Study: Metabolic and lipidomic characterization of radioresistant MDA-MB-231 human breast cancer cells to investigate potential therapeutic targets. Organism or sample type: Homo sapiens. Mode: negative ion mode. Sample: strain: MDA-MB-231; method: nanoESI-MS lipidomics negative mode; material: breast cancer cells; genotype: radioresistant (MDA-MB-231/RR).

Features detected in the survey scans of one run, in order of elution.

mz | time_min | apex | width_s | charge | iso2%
613.9 | 0.01 | 3.3e3 | 1 | - | -
633.4 | 0.01 | 2.3e3 | 1 | - | -
913.6 | 0.01 | 1.7e3 | 2 | - | -
831.8 | 0.02 | 3.3e3 | 6 | - | -
637.9 | 0.02 | 2.1e3 | 7 | - | -
781.5 | 0.02 | 1.7e3 | 1 | - | -
543.3 | 0.02 | 1.5e3 | 1 | - | -
1110.2 | 0.02 | 2.2e3 | 1 | - | -
656.3 | 0.02 | 2.2e3 | 1 | - | -
783.0 | 0.02 | 2.1e3 | 3 | - | -
816.7 | 0.02 | 1.9e3 | 1 | - | -
1034.1 | 0.02 | 1.6e3 | 2 | - | -
538.4 | 0.02 | 3.8e3 | 4 | - | -
569.1 | 0.02 | 2.9e3 | 5 | - | -
639.6 | 0.02 | 2.6e3 | 3 | - | -
1010.9 | 0.02 | 1.6e3 | 1 | - | -
1057.8 | 0.02 | 1.9e3 | 3 | - | -
654.0 | 0.02 | 1.7e3 | 2 | - | -
629.2 | 0.02 | 1.6e3 | 3 | - | -
1068.3 | 0.03 | 2.8e3 | 2 | - | -
634.4 | 0.03 | 2.6e3 | 2 | - | -
1078.3 | 0.03 | 2.5e3 | 1 | - | -
484.2 | 0.03 | 2.3e3 | 4 | - | -
1054.1 | 0.03 | 1.8e3 | 1 | - | -
771.5 | 0.03 | 1.3e3 | 1 | - | -
775.5 | 0.03 | 3.1e3 | 3 | - | -
750.6 | 0.03 | 2.4e3 | 1 | - | -
604.9 | 0.03 | 2.4e3 | 8 | - | -
1075.8 | 0.03 | 1.9e3 | 4 | - | -
1053.5 | 0.03 | 1.9e3 | 1 | - | -
813.6 | 0.03 | 1.8e3 | 1 | - | -
1077.7 | 0.03 | 1.8e3 | 1 | - | -
1098.3 | 0.03 | 1.5e3 | 1 | - | -
553.1 | 0.03 | 2.2e3 | 2 | - | -
912.7 | 0.03 | 1.4e3 | 1 | - | -
629.8 | 0.03 | 2.4e3 | 1 | - | -
818.0 | 0.03 | 2.3e3 | 1 | - | -
1035.1 | 0.03 | 1.7e3 | 1 | - | -
660.1 | 0.03 | 1.5e3 | 1 | - | -
1046.5 | 0.03 | 1.3e3 | 1 | - | -
1066.6 | 0.03 | 3.4e3 | 4 | - | -
1092.0 | 0.03 | 1.7e3 | 1 | - | -
662.0 | 0.03 | 1.4e3 | 2 | - | -
639.8 | 0.04 | 2.6e3 | 1 | - | -
857.5 | 0.04 | 2.4e3 | 1 | - | -
1058.5 | 0.04 | 2.2e3 | 11 | - | -
1011.5 | 0.04 | 2.2e3 | 2 | - | -
569.4 | 0.04 | 2.1e3 | 3 | - | -
508.1 | 0.04 | 1.6e3 | 2 | - | -
579.9 | 0.04 | 3.7e3 | 3 | - | -
548.3 | 0.04 | 2.0e3 | 2 | - | -
846.5 | 0.04 | 2.0e3 | 1 | - | -
1061.7 | 0.04 | 1.9e3 | 1 | - | -
815.8 | 0.04 | 1.9e3 | 2 | - | -
1094.1 | 0.04 | 1.8e3 | 1 | - | -
723.5 | 0.04 | 1.6e3 | 2 | - | -
802.6 | 0.04 | 1.5e3 | 1 | - | -
744.6 | 0.04 | 2.6e3 | 2 | - | -
845.7 | 0.04 | 2.0e3 | 3 | - | -
1052.3 | 0.04 | 1.9e3 | 2 | - | -
820.6 | 0.04 | 1.8e3 | 1 | - | -
772.6 | 0.04 | 1.7e3 | 2 | - | -
1033.3 | 0.04 | 1.6e3 | 1 | - | -
1073.8 | 0.04 | 1.5e3 | 2 | - | -
1050.3 | 0.04 | 1.4e3 | 1 | - | -
556.6 | 0.04 | 3.9e3 | 8 | - | -
790.6 | 0.04 | 3.9e3 | 1 | - | -
719.5 | 0.04 | 3.2e3 | 4 | - | -
693.5 | 0.04 | 2.8e3 | 4 | - | -
840.4 | 0.04 | 2.1e3 | 1 | - | -
633.5 | 0.04 | 2.1e3 | 1 | - | -
838.5 | 0.04 | 2.0e3 | 2 | - | -
658.1 | 0.04 | 2.0e3 | 4 | - | -
636.6 | 0.04 | 1.5e3 | 2 | - | -
795.4 | 0.04 | 1.2e3 | 1 | - | -
600.0 | 0.05 | 3.2e3 | 4 | - | -
774.5 | 0.05 | 3.1e3 | 6 | - | -
1085.5 | 0.05 | 2.2e3 | 2 | - | -
555.2 | 0.05 | 2.0e3 | 3 | - | -
875.7 | 0.05 | 2.0e3 | 3 | - | -
1096.8 | 0.05 | 2.0e3 | 2 | - | -
627.2 | 0.05 | 1.9e3 | 4 | - | -
1047.7 | 0.05 | 1.8e3 | 3 | - | -
1070.1 | 0.05 | 1.8e3 | 4 | - | -
884.5 | 0.05 | 1.7e3 | 1 | - | -
1049.6 | 0.05 | 1.7e3 | 1 | - | -
889.8 | 0.05 | 1.7e3 | 1 | - | -
1054.6 | 0.05 | 1.6e3 | 1 | - | -
570.2 | 0.05 | 1.6e3 | 1 | - | -
750.8 | 0.05 | 3.3e3 | 2 | - | -
776.4 | 0.05 | 2.9e3 | 4 | 1 | -
764.4 | 0.05 | 2.6e3 | 8 | - | -
617.5 | 0.05 | 2.4e3 | 2 | - | -
509.9 | 0.05 | 2.3e3 | 4 | - | -
1037.7 | 0.05 | 2.1e3 | 2 | - | -
1012.3 | 0.05 | 2.0e3 | 4 | - | -
602.1 | 0.05 | 2.0e3 | 3 | - | -
619.2 | 0.05 | 2.0e3 | 4 | - | -
868.6 | 0.05 | 1.8e3 | 1 | - | -
1096.4 | 0.05 | 1.8e3 | 1 | - | -
554.5 | 0.05 | 1.8e3 | 2 | - | -
874.7 | 0.05 | 1.8e3 | 1 | - | -
1076.2 | 0.05 | 1.7e3 | 1 | 1 | -
1051.8 | 0.05 | 1.2e3 | 1 | - | -
1083.7 | 0.05 | 2.4e3 | 2 | - | -
1094.6 | 0.05 | 2.4e3 | 3 | - | -
570.1 | 0.05 | 2.1e3 | 1 | - | -
659.0 | 0.05 | 1.9e3 | 3 | - | -
830.7 | 0.05 | 1.8e3 | 2 | - | -
1032.3 | 0.05 | 1.5e3 | 1 | - | -
684.4 | 0.05 | 1.4e3 | 1 | - | -
543.4 | 0.05 | 1.3e3 | 1 | - | -
877.3 | 0.05 | 1.3e3 | 1 | - | -
861.7 | 0.05 | 3.0e3 | 1 | - | -
510.8 | 0.05 | 2.9e3 | 1 | - | -
719.7 | 0.05 | 2.8e3 | 1 | - | -
552.5 | 0.05 | 2.8e3 | 1 | - | -
633.9 | 0.05 | 2.5e3 | 6 | - | -
865.7 | 0.05 | 1.9e3 | 2 | - | -
597.0 | 0.05 | 3.3e3 | 11 | - | -
837.6 | 0.05 | 2.4e3 | 2 | - | -
1095.0 | 0.05 | 2.0e3 | 1 | - | -
767.6 | 0.05 | 2.0e3 | 2 | - | -
779.5 | 0.05 | 1.9e3 | 2 | - | -
1083.2 | 0.05 | 1.6e3 | 1 | - | -
843.5 | 0.05 | 1.5e3 | 1 | - | -
810.1 | 0.06 | 3.7e3 | 4 | - | -
588.9 | 0.06 | 2.9e3 | 5 | - | -
1062.4 | 0.06 | 2.9e3 | 5 | 1 | -
871.5 | 0.06 | 2.2e3 | 2 | - | -
1043.2 | 0.06 | 2.1e3 | 3 | 1 | -
511.6 | 0.06 | 2.0e3 | 1 | - | -
859.4 | 0.06 | 1.9e3 | 5 | - | -
637.6 | 0.06 | 1.5e3 | 1 | - | -
1085.6 | 0.06 | 1.5e3 | 1 | - | -
629.8 | 0.06 | 2.4e3 | 1 | - | -
1014.5 | 0.06 | 2.4e3 | 2 | - | -
751.6 | 0.06 | 2.3e3 | 4 | - | -
1053.1 | 0.06 | 2.2e3 | 4 | - | -
635.0 | 0.06 | 2.2e3 | 5 | - | -
818.0 | 0.06 | 2.1e3 | 2 | - | -
1093.2 | 0.06 | 1.7e3 | 1 | - | -
802.4 | 0.06 | 1.6e3 | 2 | - | -
986.4 | 0.06 | 1.6e3 | 1 | - | -
781.7 | 0.06 | 1.6e3 | 1 | - | -
889.5 | 0.06 | 1.6e3 | 1 | - | -
862.7 | 0.06 | 3.2e3 | 3 | - | -
1063.8 | 0.06 | 2.3e3 | 5 | - | -
842.4 | 0.06 | 1.9e3 | 2 | - | -
553.4 | 0.06 | 1.9e3 | 2 | - | -
733.6 | 0.06 | 1.9e3 | 1 | - | -
1032.8 | 0.06 | 1.8e3 | 3 | - | -
1110.9 | 0.06 | 1.8e3 | 1 | - | -
1078.6 | 0.06 | 1.7e3 | 2 | - | -
1033.3 | 0.06 | 1.6e3 | 1 | - | -
863.6 | 0.06 | 4.0e3 | 3 | - | -
626.0 | 0.06 | 3.4e3 | 5 | - | -
844.6 | 0.06 | 3.1e3 | 4 | - | -
816.3 | 0.06 | 2.9e3 | 7 | - | -
639.1 | 0.06 | 2.4e3 | 3 | - | -
889.6 | 0.06 | 2.3e3 | 3 | - | -
600.5 | 0.06 | 2.2e3 | 2 | - | -
552.9 | 0.06 | 2.2e3 | 6 | - | -
1071.7 | 0.06 | 2.1e3 | 3 | 1 | -
1012.6 | 0.06 | 2.1e3 | 6 | 1 | -
618.5 | 0.06 | 2.1e3 | 1 | - | -
765.3 | 0.06 | 1.9e3 | 6 | - | -
765.6 | 0.06 | 1.8e3 | 1 | - | -
1075.2 | 0.06 | 1.8e3 | 2 | - | -
573.9 | 0.06 | 1.5e3 | 1 | - | -
870.7 | 0.06 | 1.3e3 | 1 | - | -
533.8 | 0.06 | 2.9e3 | 5 | - | -
550.4 | 0.06 | 2.8e3 | 2 | - | -
1038.0 | 0.06 | 2.1e3 | 3 | - | -
1035.1 | 0.06 | 2.0e3 | 2 | - | -
717.7 | 0.06 | 1.6e3 | 3 | - | -
591.9 | 0.07 | 3.8e3 | 2 | - | -
575.6 | 0.07 | 2.8e3 | 2 | - | -
722.5 | 0.07 | 2.7e3 | 5 | - | -
512.1 | 0.07 | 2.6e3 | 5 | - | -
777.7 | 0.07 | 2.3e3 | 3 | - | -
694.4 | 0.07 | 2.0e3 | 1 | - | -
625.1 | 0.07 | 2.0e3 | 4 | - | -
621.1 | 0.07 | 2.0e3 | 2 | - | -
1054.1 | 0.07 | 1.8e3 | 3 | - | -
767.5 | 0.07 | 1.8e3 | 2 | - | -
1045.4 | 0.07 | 1.8e3 | 5 | - | -
666.2 | 0.07 | 1.7e3 | 1 | - | -
794.6 | 0.07 | 1.6e3 | 1 | - | -
648.0 | 0.07 | 1.6e3 | 1 | - | -
803.4 | 0.07 | 1.4e3 | 1 | - | -
839.6 | 0.07 | 1.4e3 | 2 | - | -
883.6 | 0.07 | 2.8e3 | 5 | - | -
1057.3 | 0.07 | 1.9e3 | 1 | - | -
1076.6 | 0.07 | 1.7e3 | 1 | - | -
876.7 | 0.07 | 1.5e3 | 2 | - | -
541.3 | 0.07 | 1.5e3 | 1 | - | -
1015.6 | 0.07 | 1.4e3 | 1 | - | -
640.0 | 0.07 | 3.2e3 | 2 | - | -
832.1 | 0.07 | 2.8e3 | 3 | - | -
